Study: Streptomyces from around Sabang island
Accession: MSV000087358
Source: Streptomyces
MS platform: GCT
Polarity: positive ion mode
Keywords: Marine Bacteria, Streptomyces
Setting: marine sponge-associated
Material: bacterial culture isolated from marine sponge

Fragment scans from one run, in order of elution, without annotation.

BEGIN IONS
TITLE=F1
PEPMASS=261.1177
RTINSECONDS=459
107.049 100
136.074 28
91.049 23
121.060 16
108.047 14
103.050 12
130.064 6
119.050 6
120.075 5
114.050 5
122.070 5
98.057 5
155.082 4
113.068 3
92.056 3
125.071 2
147.047 2
104.050 2
131.069 2
138.087 2
126.041 2
123.089 2
END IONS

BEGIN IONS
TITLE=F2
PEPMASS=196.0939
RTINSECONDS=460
137.060 100
91.049 57
119.047 25
98.057 16
92.054 9
138.064 8
105.040 7
124.108 7
136.050 5
100.071 4
130.063 4
112.026 4
121.066 3
109.060 3
120.054 3
132.072 3
122.072 3
107.053 3
108.049 3
94.025 3
116.059 3
136.948 2
END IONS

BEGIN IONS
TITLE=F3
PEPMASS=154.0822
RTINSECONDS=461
107.042 100
108.059 67
95.046 62
152.073 30
108.992 12
137.990 11
109.997 9
135.984 8
136.111 7
END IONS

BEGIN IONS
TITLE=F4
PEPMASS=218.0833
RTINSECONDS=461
139.083 100
109.069 91
103.049 86
120.044 64
130.063 56
104.046 48
110.073 42
107.061 42
108.063 41
112.037 37
115.052 35
121.065 30
122.067 29
91.047 26
113.076 24
158.060 21
106.066 18
129.041 17
157.080 17
134.063 16
94.054 15
138.036 15
END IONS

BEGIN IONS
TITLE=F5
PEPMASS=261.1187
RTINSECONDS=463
107.048 100
136.075 18
121.065 16
91.050 13
103.052 9
108.053 7
98.055 6
119.046 5
130.062 4
113.071 3
122.067 3
155.077 3
120.077 2
137.080 2
126.040 2
99.055 2
96.041 2
259.150 2
109.072 2
154.071 2
92.049 2
118.053 1
END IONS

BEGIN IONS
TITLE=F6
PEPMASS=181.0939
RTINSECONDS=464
121.064 100
102.088 35
103.049 27
91.050 16
93.065 9
122.071 8
120.075 6
135.090 5
133.062 5
115.048 4
123.087 4
107.081 4
109.076 3
101.931 3
119.048 3
123.037 3
163.089 3
130.057 2
101.021 2
98.055 2
110.053 2
137.076 2
END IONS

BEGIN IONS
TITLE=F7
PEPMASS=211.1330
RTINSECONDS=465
115.051 100
114.087 70
98.049 59
91.051 56
138.132 43
153.063 40
106.041 30
96.073 27
108.071 26
117.065 22
116.053 21
139.123 21
149.104 20
95.075 20
122.059 17
140.053 17
123.046 17
136.044 16
160.053 15
109.093 15
105.040 15
147.115 15
END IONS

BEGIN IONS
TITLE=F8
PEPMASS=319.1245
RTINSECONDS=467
319.129 100
301.118 13
147.091 7
131.068 6
130.067 5
182.083 5
107.058 4
283.118 4
289.107 4
288.067 4
265.084 4
115.052 4
103.047 3
300.113 3
275.114 3
117.048 3
123.076 3
150.075 3
128.056 3
273.084 3
119.086 3
152.045 2
END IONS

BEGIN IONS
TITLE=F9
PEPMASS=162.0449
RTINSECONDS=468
105.071 100
103.050 25
115.053 14
116.044 6
118.058 6
117.077 6
104.057 5
97.992 5
89.022 3
119.052 3
91.061 3
145.074 3
94.054 3
120.052 3
104.864 2
130.086 2
116.922 2
93.052 1
106.895 1
147.030 1
END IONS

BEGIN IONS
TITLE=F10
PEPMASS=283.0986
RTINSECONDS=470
130.061 100
265.093 80
267.115 40
108.066 27
131.063 27
266.098 25
268.099 24
158.066 22
137.041 21
103.052 20
159.065 18
130.161 16
123.066 14
182.092 14
96.071 14
119.047 13
115.018 13
91.052 12
93.040 12
138.061 11
118.065 11
124.015 11
END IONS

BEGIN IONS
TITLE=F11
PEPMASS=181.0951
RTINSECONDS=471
121.064 100
103.052 22
122.066 18
91.050 8
123.078 7
104.051 7
109.074 6
93.069 5
107.054 4
94.058 3
102.089 3
119.078 3
100.995 3
136.106 3
110.107 2
164.095 2
106.057 2
138.098 2
95.035 2
135.104 2
105.064 2
137.107 2
END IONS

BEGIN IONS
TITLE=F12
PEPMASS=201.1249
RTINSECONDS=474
128.049 100
126.049 87
155.062 78
127.049 65
181.073 64
154.066 63
117.058 62
146.059 59
153.057 49
101.043 40
125.067 40
141.059 31
103.048 29
123.074 29
140.057 26
130.065 24
131.045 22
116.068 21
102.048 21
105.063 20
115.055 20
158.061 20
END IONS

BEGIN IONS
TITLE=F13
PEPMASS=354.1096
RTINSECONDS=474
354.107 100
130.154 100
144.048 30
290.091 30
162.083 27
117.048 27
352.139 26
97.060 24
98.055 24
158.058 24
125.075 24
335.125 24
151.036 21
319.111 21
137.051 20
324.212 20
104.047 20
150.067 19
152.033 19
284.126 18
169.083 17
105.062 17
END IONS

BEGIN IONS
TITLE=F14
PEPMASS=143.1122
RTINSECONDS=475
113.031 100
112.020 47
126.035 34
99.023 24
97.009 8
112.927 4
131.057 4
END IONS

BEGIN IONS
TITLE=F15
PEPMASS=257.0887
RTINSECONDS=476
121.064 100
103.050 68
91.050 12
138.092 11
107.043 6
137.075 6
93.066 5
102.039 5
255.144 4
130.067 4
118.061 4
119.054 4
111.056 3
132.037 3
120.010 3
147.099 3
165.087 3
163.037 3
182.084 3
139.056 2
210.053 2
136.078 2
END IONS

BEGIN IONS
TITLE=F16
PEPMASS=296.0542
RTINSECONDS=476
136.060 100
164.102 17
268.103 16
121.047 12
104.052 10
130.061 10
283.107 9
119.035 9
116.041 8
123.065 8
130.153 8
147.088 7
165.098 7
128.055 7
278.090 7
181.078 7
279.165 7
152.033 6
127.052 6
134.076 6
252.093 6
266.053 6
END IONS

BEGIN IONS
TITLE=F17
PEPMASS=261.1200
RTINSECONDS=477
107.048 100
136.074 27
91.050 7
108.052 7
121.063 7
119.049 6
98.055 6
113.067 6
130.064 3
155.080 3
137.077 3
154.069 3
103.052 2
114.055 2
122.065 2
92.050 2
147.048 2
120.062 2
99.052 2
109.066 2
153.070 1
END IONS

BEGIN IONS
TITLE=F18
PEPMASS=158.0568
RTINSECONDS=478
130.065 100
103.053 24
158.060 24
131.060 16
104.053 13
115.053 13
146.065 12
119.047 11
102.038 10
98.063 10
120.044 9
114.034 9
129.993 9
98.981 7
97.027 7
118.073 7
117.051 6
129.051 6
81.012 3
143.063 3
129.938 3
109.077 3
END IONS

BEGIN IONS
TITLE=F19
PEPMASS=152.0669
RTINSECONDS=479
134.055 100
109.046 50
136.066 33
111.077 31
97.011 28
110.054 26
107.048 16
110.145 14
94.117 4
108.044 4
END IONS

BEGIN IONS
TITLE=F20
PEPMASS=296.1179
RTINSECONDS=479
164.092 100
121.051 54
136.067 38
165.092 18
268.110 15
130.156 14
123.062 12
94.035 11
122.051 11
102.048 11
110.060 10
137.050 10
116.042 9
119.059 9
120.051 8
93.028 8
130.091 8
108.045 7
106.065 7
129.062 7
125.063 6
135.110 6
END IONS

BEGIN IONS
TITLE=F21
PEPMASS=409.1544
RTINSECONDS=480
277.117 100
278.121 19
147.093 18
409.159 6
130.060 5
279.121 4
130.162 2
158.075 2
257.094 2
148.101 2
131.066 2
407.168 2
132.069 2
120.076 1
102.051 1
107.047 1
121.066 1
178.041 1
347.031 1
175.105 1
260.108 1
134.053 1
END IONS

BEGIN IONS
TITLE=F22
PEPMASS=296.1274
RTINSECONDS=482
164.094 100
121.050 43
123.064 27
120.044 21
122.058 18
149.071 11
165.091 9
94.032 9
268.113 6
136.061 6
106.044 5
281.075 5
145.073 5
105.072 4
269.111 4
118.067 4
116.058 4
152.037 4
130.063 4
280.099 4
182.074 4
108.061 3
END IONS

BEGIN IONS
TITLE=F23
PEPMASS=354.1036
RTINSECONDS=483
130.160 100
337.144 50
336.150 43
139.072 42
122.065 38
121.039 34
130.065 34
138.090 34
334.170 31
126.025 29
277.102 29
284.074 29
283.146 27
306.184 27
97.060 27
102.967 27
105.079 27
109.043 26
118.092 25
274.077 25
352.373 25
174.105 24
END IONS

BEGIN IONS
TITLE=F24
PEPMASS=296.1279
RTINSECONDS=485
164.094 100
121.048 31
120.043 19
165.094 12
122.056 11
149.072 11
123.066 9
162.078 6
94.035 6
108.050 6
268.105 5
137.077 4
119.034 4
106.038 3
96.051 3
148.063 3
93.027 2
128.047 2
105.051 2
132.044 2
133.050 2
152.029 1
END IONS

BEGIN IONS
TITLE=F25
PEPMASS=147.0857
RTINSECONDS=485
131.058 100
104.046 68
132.064 39
91.044 13
105.038 9
117.055 7
128.042 5
118.106 4
145.070 4
93.064 3
121.075 3
118.061 3
135.049 2
120.084 2
103.048 2
129.097 2
115.016 2
114.907 2
143.848 1
END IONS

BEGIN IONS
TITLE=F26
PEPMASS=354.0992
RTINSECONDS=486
352.149 100
336.096 67
120.038 58
337.121 55
352.258 39
116.027 36
139.050 35
130.061 35
130.147 35
322.141 32
300.177 32
321.078 31
115.090 30
123.070 30
128.043 30
137.059 30
273.256 30
139.113 29
335.153 29
127.074 28
275.107 28
277.008 28
END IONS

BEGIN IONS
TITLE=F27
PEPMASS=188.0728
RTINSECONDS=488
130.063 100
103.052 43
107.070 36
106.063 35
139.041 34
140.053 32
97.005 30
170.062 30
99.024 27
138.038 22
128.046 15
152.051 12
94.059 10
115.049 8
158.057 7
143.072 6
112.024 6
110.057 6
117.057 6
142.057 5
108.052 5
113.025 5
END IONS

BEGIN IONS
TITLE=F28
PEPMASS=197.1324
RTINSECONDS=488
128.049 100
127.052 75
154.067 61
153.065 34
181.077 29
145.064 27
155.067 26
126.042 23
98.056 16
135.073 16
129.042 15
122.071 15
124.106 15
103.064 13
115.054 12
96.036 10
137.066 9
91.047 9
107.081 9
104.047 9
108.043 9
140.048 9
END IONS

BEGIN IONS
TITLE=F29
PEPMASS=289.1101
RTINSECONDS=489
271.109 100
287.148 82
272.113 53
98.061 50
115.062 33
135.091 32
104.047 31
182.101 31
125.063 29
107.044 27
132.048 26
130.065 25
136.049 25
259.105 24
109.070 23
128.043 22
100.021 21
97.055 20
130.123 18
123.079 18
127.057 18
139.099 18
END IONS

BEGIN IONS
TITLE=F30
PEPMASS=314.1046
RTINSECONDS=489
139.085 100
146.060 42
128.047 34
148.060 32
298.105 31
130.073 29
122.066 22
136.063 19
119.043 17
167.083 17
95.077 16
120.045 16
107.051 12
145.074 12
270.097 10
118.071 10
297.091 9
162.084 9
283.106 9
100.071 9
102.094 9
104.053 9
END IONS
